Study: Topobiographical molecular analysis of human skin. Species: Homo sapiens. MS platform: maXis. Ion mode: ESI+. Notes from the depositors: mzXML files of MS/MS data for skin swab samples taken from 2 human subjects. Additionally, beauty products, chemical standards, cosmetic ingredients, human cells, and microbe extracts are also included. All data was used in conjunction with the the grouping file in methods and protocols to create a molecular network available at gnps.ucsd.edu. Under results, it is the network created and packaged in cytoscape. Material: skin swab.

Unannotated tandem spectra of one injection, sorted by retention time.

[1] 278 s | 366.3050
Peak	mz	I
1	95.085	50
2	121.040	100
3	128.069	45
4	195.100	36
5	209.014	66
6	221.106	43
7	221.222	45
8	264.208	43
9	283.140	43
10	295.227	43
11	296.177	55
12	297.070	61
13	307.276	64
14	311.188	45
15	313.180	55
16	323.212	45
17	329.184	43
18	333.207	43
19	346.196	34
20	349.244	45
21	364.292	64

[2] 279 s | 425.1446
Peak	mz	I
1	93.047	56
2	155.089	51
3	155.106	51
4	176.151	51
5	197.113	67
6	197.155	69
7	204.079	56
8	214.083	54
9	264.066	72
10	273.213	62
11	294.220	59
12	315.104	54
13	331.200	62
14	371.203	100
15	382.095	56
16	386.167	54
17	387.148	56
18	389.244	54
19	395.074	92
20	396.075	72
21	410.097	82
22	423.235	62

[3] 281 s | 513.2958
Peak	mz	I
1	125.094	45
2	143.084	53
3	143.106	43
4	145.055	51
5	171.061	43
6	186.084	53
7	245.156	45
8	262.154	43
9	274.170	41
10	295.230	61
11	327.800	41
12	329.750	41
13	346.663	51
14	373.163	45
15	382.274	41
16	383.192	41
17	469.985	43
18	474.314	49
19	477.176	41
20	477.302	41
21	494.378	43
22	511.289	100

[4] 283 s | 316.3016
Peak	mz	I
1	94.036	6
2	105.033	13
3	106.026	7
4	117.070	6
5	125.097	7
6	133.087	7
7	149.061	54
8	149.135	7
9	150.063	13
10	165.089	7
11	177.110	9
12	197.192	18
13	248.233	7
14	250.255	34
15	262.999	9
16	279.195	16
17	280.264	100
18	281.269	19
19	288.113	9
20	292.061	7
21	298.276	13
22	314.343	8

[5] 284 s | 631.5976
Peak	mz	I
1	121.088	4
2	137.131	5
3	161.098	5
4	221.142	5
5	227.126	5
6	248.134	4
7	250.251	10
8	251.270	5
9	278.243	10
10	280.263	40
11	282.034	4
12	298.272	29
13	316.283	100
14	317.286	30
15	318.288	5
16	410.177	4
17	429.024	5
18	429.211	5
19	441.263	6
20	447.242	5
21	586.356	20
22	629.364	10

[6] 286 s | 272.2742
Peak	mz	I
1	123.082	36
2	183.169	26
3	185.093	34
4	201.149	32
5	207.144	25
6	211.210	20
7	231.139	32
8	237.187	41
9	246.877	30
10	253.212	26
11	254.244	100
12	255.255	28
13	256.061	22

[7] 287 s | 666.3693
Peak	mz	I
1	111.046	25
2	113.064	9
3	119.088	9
4	127.074	11
5	145.108	8
6	149.060	11
7	151.074	11
8	155.070	56
9	168.109	11
10	173.081	29
11	177.089	9
12	207.101	9
13	217.106	17
14	389.962	9
15	445.713	9
16	458.243	9
17	574.121	9
18	627.349	14
19	628.336	9
20	649.307	100
21	650.309	37
22	651.318	20

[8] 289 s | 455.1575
Peak	mz	I
1	128.066	28
2	135.080	24
3	143.089	24
4	175.128	27
5	226.125	24
6	227.127	41
7	233.132	22
8	241.144	22
9	253.186	22
10	272.146	22
11	281.123	26
12	285.279	22
13	294.127	26
14	297.175	22
15	320.188	26
16	323.198	22
17	340.296	25
18	421.203	24
19	440.107	100
20	441.111	34
21	452.234	25
22	453.243	32

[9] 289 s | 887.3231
Peak	mz	I
1	95.049	5
2	135.085	4
3	135.113	4
4	142.092	5
5	254.244	5
6	263.162	5
7	288.285	7
8	301.176	5
9	337.233	5
10	397.096	6
11	425.082	56
12	426.089	8
13	440.102	5
14	440.140	5
15	455.130	100
16	455.215	5
17	456.135	33
18	457.134	9
19	458.982	5
20	473.141	6
21	496.148	6
22	720.901	5

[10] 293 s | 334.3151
Peak	mz	I
1	91.056	16
2	97.106	16
3	105.033	16
4	111.078	18
5	117.090	16
6	135.117	19
7	147.115	18
8	149.060	94
9	150.067	14
10	172.137	14
11	173.082	17
12	196.201	17
13	198.114	15
14	270.281	24
15	279.232	19
16	289.225	15
17	298.273	20
18	315.241	16
19	316.285	58
20	317.290	31
21	332.188	16
22	332.314	100

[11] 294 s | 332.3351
Peak	mz	I
1	98.983	46
2	105.033	23
3	109.103	16
4	119.099	17
5	121.099	14
6	133.085	16
7	149.060	100
8	150.061	18
9	155.108	14
10	169.124	15
11	220.896	15
12	233.138	18
13	237.129	14
14	243.205	16
15	245.193	14
16	253.997	14
17	261.215	16
18	270.275	23
19	280.251	15
20	281.150	19
21	288.238	17
22	315.231	18

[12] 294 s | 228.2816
Peak	mz	I
1	93.072	66
2	95.052	66
3	99.986	60
4	100.115	60
5	149.055	63
6	151.042	57
7	161.970	71
8	163.946	100
9	169.124	54
10	179.004	83
11	184.971	66
12	191.144	63
13	195.017	71
14	202.130	54
15	209.152	54
16	212.230	54

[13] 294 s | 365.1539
Peak	mz	I
1	103.039	76
2	110.076	97
3	157.130	72
4	205.063	93
5	205.086	79
6	205.111	72
7	209.155	79
8	227.097	66
9	233.117	66
10	252.134	66
11	253.227	76
12	263.236	90
13	267.161	72
14	280.127	100
15	285.285	72
16	348.273	93
17	357.158	76
18	363.176	66
19	363.211	59

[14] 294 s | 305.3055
Peak	mz	I
1	155.140	16
2	173.896	16
3	203.143	17
4	207.081	16
5	222.095	16
6	241.269	16
7	256.262	25
8	257.261	13
9	264.073	14
10	268.265	67
11	268.745	16
12	269.225	15
13	269.265	19
14	286.272	100
15	303.120	13

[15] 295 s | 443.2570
Peak	mz	I
1	103.057	17
2	153.131	14
3	155.106	18
4	207.072	17
5	208.069	15
6	210.113	15
7	263.178	13
8	280.967	15
9	307.304	22
10	353.201	13
11	355.115	27
12	371.140	30
13	372.149	13
14	384.134	13
15	384.212	13
16	385.167	30
17	399.171	100
18	400.177	50
19	401.172	15
20	415.206	28
21	427.263	15
22	441.307	14

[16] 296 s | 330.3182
Peak	mz	I
1	98.984	41
2	105.032	16
3	115.042	11
4	119.090	12
5	123.078	10
6	129.068	28
7	147.074	14
8	149.027	17
9	149.061	100
10	150.061	15
11	157.088	10
12	169.124	10
13	174.988	26
14	188.102	10
15	193.002	10
16	197.113	10
17	213.109	11
18	264.273	14
19	264.907	14
20	294.279	51
21	295.284	12
22	313.194	16

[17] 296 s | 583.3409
Peak	mz	I
1	95.083	53
2	123.041	55
3	133.080	50
4	140.082	58
5	173.106	58
6	177.054	50
7	177.112	50
8	190.117	68
9	223.166	55
10	230.140	55
11	245.066	55
12	245.145	100
13	278.178	61
14	283.053	58
15	304.969	55
16	354.061	53
17	397.219	82
18	410.198	53
19	420.081	61
20	536.998	58
21	562.868	58
22	564.331	63

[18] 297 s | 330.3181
Peak	mz	I
1	91.056	10
2	97.104	10
3	98.984	18
4	115.039	20
5	125.089	10
6	127.078	9
7	147.075	14
8	149.059	100
9	151.113	12
10	154.129	9
11	163.108	9
12	182.164	15
13	194.995	9
14	199.164	13
15	201.205	14
16	263.898	12
17	278.257	9
18	287.291	9
19	294.278	52
20	295.283	19
21	312.248	9
22	312.285	13

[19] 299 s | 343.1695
Peak	mz	I
1	98.984	22
2	105.035	36
3	125.089	21
4	129.092	24
5	141.018	23
6	157.118	21
7	161.060	37
8	163.075	100
9	172.090	21
10	173.058	21
11	183.105	21
12	209.120	22
13	227.196	26
14	240.229	34
15	253.049	31
16	283.070	35
17	287.052	53
18	309.206	27
19	324.028	22
20	329.062	30
21	341.191	26
22	341.237	29

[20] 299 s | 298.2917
Peak	mz	I
1	101.058	10
2	105.034	8
3	109.101	4
4	121.103	7
5	131.050	4
6	135.119	5
7	163.076	9
8	164.076	8
9	189.131	4
10	219.056	4
11	239.164	5
12	239.237	12
13	250.252	11
14	257.105	4
15	257.247	38
16	258.247	11
17	262.249	8
18	275.258	9
19	276.261	5
20	280.264	100
21	281.268	27
22	282.270	7

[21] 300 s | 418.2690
Peak	mz	I
1	101.058	12
2	111.044	17
3	120.084	6
4	129.053	9
5	169.999	6
6	173.058	7
7	176.145	6
8	183.101	10
9	201.112	52
10	229.148	11
11	255.160	12
12	256.134	7
13	256.164	7
14	273.167	7
15	294.151	7
16	329.161	22
17	339.152	7
18	383.239	12
19	389.742	7
20	401.217	100
21	402.223	23
22	403.224	14

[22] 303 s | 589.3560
Peak	mz	I
1	111.079	7
2	125.095	6
3	213.111	25
4	227.128	46
5	227.166	6
6	228.132	8
7	365.195	10
8	379.210	7
9	383.209	29
10	397.223	22
11	398.226	15
12	401.217	100
13	402.221	19
14	403.221	8
15	415.234	50
16	416.238	14
17	417.240	6
18	535.295	18
19	553.298	37
20	554.305	16
21	571.310	58
22	572.314	25

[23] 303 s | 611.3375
Peak	mz	I
1	111.116	80
2	136.046	92
3	187.116	96
4	199.013	96
5	213.109	96
6	221.009	88
7	227.134	80
8	228.132	96
9	233.176	84
10	255.139	84
11	257.118	100
12	259.130	80
13	288.974	96
14	303.150	80
15	485.757	84
16	510.250	100
17	533.820	84
18	539.360	84
19	540.977	88
20	559.355	88
21	569.254	80
22	573.321	84

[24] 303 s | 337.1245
Peak	mz	I
1	97.970	46
2	109.101	49
3	202.150	56
4	208.884	49
5	235.082	51
6	251.122	59
7	257.070	54
8	287.159	49
9	293.191	63
10	314.148	59
11	317.082	49
12	318.142	37
13	335.124	100
14	335.221	63

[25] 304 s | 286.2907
Peak	mz	I
1	95.083	3
2	111.083	3
3	111.120	3
4	121.100	3
5	156.053	2
6	168.166	2
7	238.255	11
8	239.257	3
9	250.252	4
10	251.240	3
11	267.843	2
12	268.264	100
13	269.268	23
14	270.262	3

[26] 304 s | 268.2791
Peak	mz	I
1	98.983	20
2	107.083	33
3	121.100	33
4	130.052	28
5	135.117	29
6	147.117	32
7	155.106	28
8	201.997	32
9	217.186	33
10	220.167	28
11	229.218	32
12	238.252	100
13	239.251	29
14	244.932	33
15	250.257	41
16	251.200	42
17	252.200	29

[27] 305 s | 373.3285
Peak	mz	I
1	107.972	7
2	109.001	8
3	113.008	7
4	149.021	6
5	149.061	7
6	167.067	8
7	172.074	7
8	240.231	6
9	249.225	6
10	251.166	6
11	254.247	100
12	255.248	21
13	256.258	6
14	279.233	6
15	313.207	6
16	327.304	6
17	328.329	8
18	350.133	6
19	356.283	8

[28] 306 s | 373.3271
Peak	mz	I
1	74.889	6
2	146.085	7
3	163.109	7
4	179.148	7
5	180.176	6
6	181.103	7
7	183.081	8
8	236.205	7
9	240.228	6
10	254.248	100
11	255.252	32
12	256.254	6
13	277.210	8
14	280.104	7
15	295.062	6
16	312.266	7
17	313.203	4
18	323.920	12
19	334.199	7
20	340.252	7
21	356.199	6
22	367.230	6

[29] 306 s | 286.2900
Peak	mz	I
1	89.063	10
2	91.054	9
3	103.073	9
4	107.085	10
5	109.107	9
6	110.104	8
7	125.129	10
8	145.123	7
9	159.115	17
10	173.161	8
11	178.156	9
12	197.191	6
13	229.212	8
14	238.251	12
15	241.221	8
16	250.257	20
17	255.123	8
18	267.092	8
19	267.192	6
20	268.262	100
21	269.267	31
22	270.272	8

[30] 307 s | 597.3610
Peak	mz	I
1	138.127	16
2	149.060	15
3	167.082	16
4	177.112	15
5	191.059	16
6	216.905	16
7	227.126	29
8	229.209	16
9	233.187	24
10	248.141	17
11	258.139	15
12	269.261	17
13	297.201	17
14	339.189	16
15	359.216	19
16	373.167	17
17	417.973	16
18	420.987	20
19	483.166	18
20	511.387	17
21	539.254	18
22	595.347	100

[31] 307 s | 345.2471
Peak	mz	I
1	101.061	19
2	105.033	18
3	111.044	73
4	112.049	8
5	129.055	100
6	130.058	13
7	143.107	7
8	147.065	7
9	163.075	48
10	163.147	33
11	164.078	19
12	164.152	12
13	165.089	7
14	175.099	11
15	181.159	32
16	182.163	9
17	199.169	95
18	200.172	16
19	212.054	7
20	240.230	11
21	309.207	30
22	327.214	31

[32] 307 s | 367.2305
Peak	mz	I
1	93.070	7
2	117.087	6
3	164.082	6
4	185.001	6
5	193.078	6
6	217.755	9
7	340.190	6
8	348.242	8
9	365.136	100

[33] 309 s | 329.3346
Peak	mz	I
1	105.035	4
2	149.059	12
3	193.196	2
4	268.263	100
5	269.265	24
6	286.139	2
7	286.284	2

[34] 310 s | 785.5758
Peak	mz	I
1	268.264	100
2	269.268	16
3	371.327	72
4	372.330	17
5	373.333	2

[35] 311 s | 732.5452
Peak	mz	I
1	135.078	3
2	177.054	3
3	241.141	3
4	270.276	4
5	271.287	3
6	272.288	4
7	282.278	11
8	283.194	3
9	284.299	4
10	300.288	5
11	301.295	3
12	316.321	41
13	317.172	3
14	317.324	13
15	318.301	100
16	319.301	25
17	320.302	6
18	366.221	3
19	430.132	5
20	437.190	12
21	713.431	3
22	717.456	4

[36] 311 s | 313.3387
Peak	mz	I
1	105.033	33
2	121.103	36
3	147.109	33
4	148.878	31
5	149.024	50
6	149.057	91
7	149.130	27
8	165.099	29
9	172.121	29
10	173.129	36
11	210.067	27
12	227.121	27
13	260.210	29
14	268.261	100
15	268.312	31
16	269.265	46
17	279.234	37
18	295.225	34
19	295.281	27
20	296.235	27

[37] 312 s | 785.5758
Peak	mz	I
1	211.205	4
2	268.263	100
3	269.267	18
4	371.327	87
5	372.329	39
6	373.335	5
7	437.189	4
8	567.151	2

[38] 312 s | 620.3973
Peak	mz	I
1	97.101	8
2	125.096	24
3	136.082	6
4	153.091	10
5	171.100	9
6	189.110	6
7	227.128	56
8	228.131	17
9	229.133	6
10	245.140	5
11	397.222	53
12	398.227	16
13	415.232	100
14	416.236	46
15	417.234	6
16	567.314	55
17	568.321	21
18	585.327	86
19	586.330	30
20	588.333	7
21	603.339	13
22	604.338	10

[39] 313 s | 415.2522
Peak	mz	I
1	92.060	5
2	103.057	5
3	107.085	8
4	111.044	5
5	115.056	8
6	117.069	13
7	119.086	100
8	120.088	13
9	130.058	5
10	133.063	5
11	135.080	22
12	136.082	6
13	147.063	7
14	149.135	6
15	193.131	5
16	202.014	5
17	227.127	7
18	281.142	13
19	282.140	6
20	314.190	5
21	401.215	10
22	413.191	5

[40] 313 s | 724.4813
Peak	mz	I
1	119.079	8
2	120.068	9
3	153.092	9
4	167.075	8
5	171.084	8
6	197.116	8
7	223.166	7
8	234.162	7
9	237.074	7
10	291.206	8
11	295.114	7
12	323.112	7
13	368.187	7
14	407.187	9
15	409.228	7
16	429.728	7
17	437.194	100
18	438.195	24
19	439.200	17
20	456.319	8
21	495.139	8
22	519.344	8

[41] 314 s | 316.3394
Peak	mz	I
1	104.056	9
2	105.033	34
3	106.036	9
4	106.086	11
5	108.084	9
6	113.101	10
7	136.954	9
8	149.059	100
9	150.063	18
10	153.092	9
11	169.132	10
12	181.127	10
13	196.104	10
14	227.151	10
15	274.183	11
16	281.090	11
17	281.226	10
18	282.271	10
19	297.201	10
20	298.134	10
21	314.329	14
22	314.663	12

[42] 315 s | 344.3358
Peak	mz	I
1	105.033	9
2	123.120	4
3	125.129	4
4	143.065	5
5	163.075	25
6	197.099	5
7	224.132	5
8	225.220	11
9	230.167	4
10	247.946	4
11	255.104	4
12	271.117	6
13	277.266	4
14	278.280	15
15	292.267	6
16	293.212	7
17	306.279	6
18	308.294	100
19	309.297	13
20	326.306	20
21	327.296	6
22	342.375	6

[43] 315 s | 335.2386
Peak	mz	I
1	105.032	47
2	106.037	63
3	123.076	67
4	149.058	63
5	150.067	67
6	151.106	83
7	251.112	63
8	256.965	70
9	271.202	100
10	288.204	63
11	294.247	73
12	317.264	67
13	333.207	43

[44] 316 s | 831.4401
Peak	mz	I
1	105.030	6
2	167.106	6
3	177.094	7
4	183.097	6
5	201.116	7
6	253.164	5
7	265.127	6
8	316.315	6
9	355.233	6
10	417.187	100
11	418.193	35
12	434.262	6
13	437.196	15
14	493.323	7
15	507.138	6
16	535.355	7
17	594.303	6
18	659.405	7
19	684.268	6
20	739.613	6
21	762.414	7
22	793.573	6

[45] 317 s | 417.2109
Peak	mz	I
1	103.056	9
2	110.072	17
3	115.059	10
4	119.085	100
5	120.088	13
6	121.092	12
7	129.058	9
8	133.064	12
9	135.080	9
10	149.029	7
11	156.076	16
12	166.087	9
13	174.154	7
14	209.134	8
15	222.062	7
16	244.219	7
17	280.164	8
18	281.133	14
19	301.107	7
20	370.039	7
21	379.279	7
22	398.230	7

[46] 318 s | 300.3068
Peak	mz	I
1	117.094	9
2	155.089	8
3	167.144	9
4	179.145	7
5	197.129	7
6	211.204	9
7	215.198	9
8	238.248	8
9	239.239	12
10	240.256	8
11	242.037	7
12	243.103	8
13	252.271	15
14	253.193	13
15	257.248	22
16	258.247	13
17	264.269	8
18	282.181	8
19	282.280	100
20	283.172	8
21	283.285	12
22	284.279	11

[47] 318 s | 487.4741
Peak	mz	I
1	107.090	3
2	109.099	3
3	122.105	3
4	147.112	3
5	153.154	3
6	169.119	3
7	201.164	3
8	227.121	3
9	227.200	9
10	243.100	6
11	244.107	3
12	244.227	100
13	245.228	23
14	261.102	4
15	263.859	3
16	266.209	19
17	267.211	4
18	348.680	3
19	369.248	4
20	374.220	3
21	378.269	3
22	453.266	3

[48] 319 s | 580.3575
Peak	mz	I
1	177.115	8
2	185.077	9
3	215.143	8
4	238.140	8
5	266.118	8
6	266.211	8
7	293.020	9
8	335.120	12
9	335.221	30
10	336.127	9
11	336.224	27
12	337.104	100
13	337.234	14
14	338.109	45
15	342.125	8
16	369.248	9
17	399.016	8
18	462.737	8
19	510.757	9
20	525.364	9
21	578.436	8
22	578.847	9

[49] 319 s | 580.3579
Peak	mz	I
1	123.039	7
2	155.109	9
3	167.142	7
4	244.220	9
5	249.144	8
6	254.780	8
7	262.141	8
8	285.846	8
9	326.006	7
10	333.156	7
11	335.126	24
12	335.220	25
13	336.121	7
14	337.105	100
15	337.190	7
16	338.108	24
17	339.114	9
18	357.214	9
19	480.212	9
20	482.179	7
21	509.262	8
22	571.257	7

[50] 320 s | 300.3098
Peak	mz	I
1	103.077	3
2	105.067	3
3	113.124	3
4	120.069	3
5	155.143	3
6	195.067	3
7	239.230	2
8	251.131	3
9	252.266	17
10	253.274	3
11	257.247	17
12	258.254	7
13	264.140	3
14	264.270	8
15	265.271	2
16	269.251	3
17	282.166	3
18	282.278	100
19	283.282	24
20	284.287	2
21	285.205	4
22	285.278	3

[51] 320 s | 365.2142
Peak	mz	I
1	123.041	81
2	140.113	85
3	143.106	70
4	152.016	70
5	153.144	85
6	166.087	74
7	167.106	81
8	173.946	89
9	193.120	74
10	205.129	78
11	212.095	74
12	220.211	81
13	247.077	74
14	253.034	74
15	322.227	89
16	327.174	74
17	328.131	74
18	340.072	93
19	348.141	70
20	362.352	96
21	363.216	96
22	363.293	100

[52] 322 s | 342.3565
Peak	mz	I
1	100.932	20
2	105.034	67
3	106.037	18
4	118.865	21
5	130.971	20
6	137.096	18
7	139.110	18
8	151.985	21
9	163.074	100
10	172.991	19
11	189.111	18
12	212.077	19
13	265.013	31
14	283.025	34
15	285.028	18
16	287.020	18
17	322.280	20
18	325.202	24
19	325.228	29
20	327.206	20
21	339.248	18
22	340.375	24

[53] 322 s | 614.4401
Peak	mz	I
1	105.032	11
2	109.101	8
3	146.097	5
4	191.182	5
5	199.041	5
6	211.213	5
7	217.078	5
8	226.253	5
9	233.172	5
10	252.268	12
11	264.270	7
12	282.278	100
13	283.282	23
14	300.290	74
15	301.294	24
16	317.069	5
17	326.207	5
18	345.727	5
19	411.169	5
20	448.025	5
21	597.330	6
22	612.296	7

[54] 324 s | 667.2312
Peak	mz	I
1	107.086	6
2	149.061	5
3	175.073	5
4	177.118	5
5	179.004	5
6	194.978	5
7	195.009	5
8	200.106	5
9	263.133	5
10	285.126	5
11	313.099	5
12	334.101	6
13	337.098	8
14	350.676	6
15	352.107	6
16	353.078	100
17	354.079	29
18	355.080	11
19	356.084	5
20	484.189	6
21	497.247	6
22	569.771	6

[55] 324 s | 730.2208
Peak	mz	I
1	105.034	9
2	116.059	10
3	143.087	8
4	149.059	30
5	150.065	9
6	161.003	11
7	209.158	10
8	221.136	9
9	225.148	8
10	226.972	9
11	245.140	11
12	268.166	9
13	301.111	8
14	321.178	8
15	357.252	9
16	413.151	11
17	416.065	57
18	417.075	13
19	434.073	100
20	435.078	9
21	436.072	10
22	519.276	9

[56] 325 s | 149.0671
Peak	mz	I
1	105.034	100
2	106.036	13
3	133.103	6

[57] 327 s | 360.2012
Peak	mz	I
1	91.056	7
2	105.032	42
3	106.031	8
4	149.057	7
5	150.060	4
6	163.075	100
7	164.078	16
8	190.120	9
9	191.103	11
10	196.084	6
11	216.109	7
12	217.139	7
13	232.083	6
14	235.213	6
15	272.123	8
16	284.940	7
17	286.216	8
18	322.308	6
19	343.207	8
20	353.788	8
21	358.316	11

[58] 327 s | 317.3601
Peak	mz	I
1	97.101	8
2	105.033	25
3	106.036	4
4	106.086	8
5	123.085	5
6	125.094	6
7	149.060	100
8	150.062	14
9	155.111	7
10	179.137	5
11	181.159	5
12	195.103	4
13	213.095	5
14	226.216	6
15	245.223	7
16	246.227	6
17	260.066	4
18	264.240	5
19	298.310	11
20	299.265	5
21	315.192	6
22	315.259	5

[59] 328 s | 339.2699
Peak	mz	I
1	97.968	4
2	141.962	4
3	142.009	4
4	148.050	4
5	151.975	4
6	153.036	4
7	156.018	4
8	159.971	4
9	160.972	4
10	212.084	3
11	223.104	4
12	230.101	3
13	231.109	4
14	253.115	3
15	257.105	4
16	257.252	5
17	302.274	4
18	303.188	3
19	309.161	4
20	337.104	100
21	337.200	6
22	337.233	4

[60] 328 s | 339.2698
Peak	mz	I
1	97.966	4
2	107.085	5
3	117.072	4
4	129.069	4
5	143.949	4
6	155.111	5
7	167.085	6
8	187.105	5
9	211.103	4
10	222.955	5
11	223.106	5
12	223.210	4
13	247.125	5
14	253.127	4
15	256.127	5
16	277.121	5
17	279.147	4
18	280.257	5
19	313.202	5
20	337.104	100
21	337.191	6
22	337.227	7

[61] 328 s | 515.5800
Peak	mz	I
1	114.101	5
2	123.041	5
3	132.107	7
4	147.117	5
5	159.123	5
6	161.098	5
7	222.101	6
8	240.268	12
9	257.089	7
10	257.213	5
11	258.279	100
12	259.283	18
13	261.186	5
14	338.179	6
15	358.086	5
16	396.281	5
17	415.121	5
18	450.734	8
19	477.258	5
20	481.275	6
21	483.336	5
22	513.691	6

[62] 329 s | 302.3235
Peak	mz	I
1	105.071	8
2	107.048	6
3	109.099	6
4	112.082	6
5	113.060	11
6	123.118	7
7	148.122	9
8	165.089	7
9	196.123	6
10	205.114	6
11	240.265	11
12	254.281	12
13	259.241	8
14	263.165	7
15	265.188	6
16	266.285	19
17	282.271	7
18	284.295	100
19	285.295	22
20	286.305	7
21	300.262	7
22	300.290	6

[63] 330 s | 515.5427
Peak	mz	I
1	240.230	5
2	241.233	6
3	258.243	100
4	258.279	34
5	259.246	19
6	259.284	5
7	260.247	3
